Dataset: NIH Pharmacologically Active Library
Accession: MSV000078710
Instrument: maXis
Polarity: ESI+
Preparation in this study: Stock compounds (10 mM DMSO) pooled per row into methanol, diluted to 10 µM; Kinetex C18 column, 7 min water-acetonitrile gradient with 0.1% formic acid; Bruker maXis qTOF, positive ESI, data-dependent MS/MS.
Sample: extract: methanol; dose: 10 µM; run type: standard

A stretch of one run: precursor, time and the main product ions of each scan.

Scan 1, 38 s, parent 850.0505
Major, 10-100%: [107.963 176.218 215.858 288.003 320.927 322.938 335.971 341.804 431.946 451.970 523.962 537.719 543.953 551.686 553.010 563.959 583.980 585.467 611.486 632.947 655.374 675.974 676.990 693.990 695.010 755.057 807.447 807.883 807.997 809.014 809.802]
Minor, 0-10%: [312.301 461.951 503.943 528.715 808.471]

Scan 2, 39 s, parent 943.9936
Major, 10-100%: [216.926 353.358 435.170 455.506 470.002 542.093 595.697 644.677 657.944 661.963 663.674 686.723 701.178 714.607 758.029 814.708 893.859 902.005 921.995 925.801 941.235 943.989]
Minor, 0-10%: [241.787 927.419]

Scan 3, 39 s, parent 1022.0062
Major, 10-100%: [296.982 462.704 521.050 536.031 585.814 587.844 707.067 837.820 849.312 864.758 929.833 943.991 944.976 946.011 947.161]
Minor, 0-10%: [104.860 589.316 880.910 923.151 924.022 944.192 948.386 963.814 985.043]

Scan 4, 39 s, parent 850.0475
Major, 10-100%: [54.030 92.031 131.909 173.987 246.139 320.913 339.941 340.914 342.938 431.954 543.976 563.969 577.740 635.954 635.994 639.291 645.668 675.973 676.964 693.971 733.970 807.994 808.077 808.137 808.250 809.008 809.965 810.011]
Minor, 0-10%: [337.947 409.850 451.957 474.938 594.022 659.742 673.901 806.593]

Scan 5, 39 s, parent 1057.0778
Major, 10-100%: [136.072 138.999 451.763 478.240 537.575 568.686 612.332 657.893 658.276 666.066 680.894 690.651 714.857 718.603 943.996 944.004 944.076 944.516 944.978 975.602 977.933 995.961 1019.896 1021.940 1031.944 1041.017]
Minor, 0-10%: [631.420 644.915 946.769]

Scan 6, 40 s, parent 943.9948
Major, 10-100%: [424.463 432.484 465.886 498.467 505.741 508.870 509.413 525.923 533.780 562.820 603.729 657.959 686.270 712.698 733.942 749.428 769.983 800.145 901.975 921.966 943.988]
Minor, 0-10%: [135.170 353.942 386.477 456.020 471.246 523.506 679.529 688.555 746.685 822.800 863.939]

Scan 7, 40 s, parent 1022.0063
Major, 10-100%: [107.967 398.085 406.031 488.497 523.274 526.498 560.877 563.392 629.721 629.936 677.974 718.096 720.771 818.803 833.896 842.117 879.593 901.993 943.979 944.223 944.984 945.049 984.000 995.961]
Minor, 0-10%: [522.218 874.536 915.993 951.158 976.137]

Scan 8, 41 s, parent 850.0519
Major, 10-100%: [111.982 175.991 176.998 194.989 209.925 236.965 237.955 254.960 258.967 297.919 299.925 315.159 338.848 342.920 347.004 380.319 391.938 431.944 451.967 464.011 543.958 547.799 570.928 576.788 646.492 655.419 655.975 675.978 677.953 696.018 805.220 807.532 808.005 809.006 812.426 812.715]

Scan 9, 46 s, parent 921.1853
Major, 10-100%: [321.931 341.937 433.947 453.951 454.946 543.967 565.963 657.974 677.974 789.991]
Minor, 0-10%: [155.985 170.061 175.990 229.924 250.911 291.979 349.982 350.973 362.928 411.942 413.937 431.940 451.960 486.673 545.957 563.987 566.949 658.977 675.981 678.971 769.986 789.585 790.993 808.000 850.426 918.820]

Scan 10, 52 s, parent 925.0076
Major, 10-100%: [789.986 922.010 923.011]
Minor, 0-10%: [433.942 565.964 677.976 790.992]

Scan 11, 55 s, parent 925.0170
Major, 10-100%: [677.975 789.987 922.009 923.013]
Minor, 0-10%: [790.997]

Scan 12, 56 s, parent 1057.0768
Major, 10-100%: [115.106 132.983 134.964 135.052 136.075 137.067 342.905 451.171 521.896 563.983 571.066 571.837 606.701 637.004 668.760 673.545 710.034 734.941 763.777 798.603 875.272 917.626 943.989 944.053 944.419 944.974 946.065 948.380 958.847 995.909 1020.977 1021.912 1037.938]
Minor, 0-10%: [919.683 943.832 945.801]
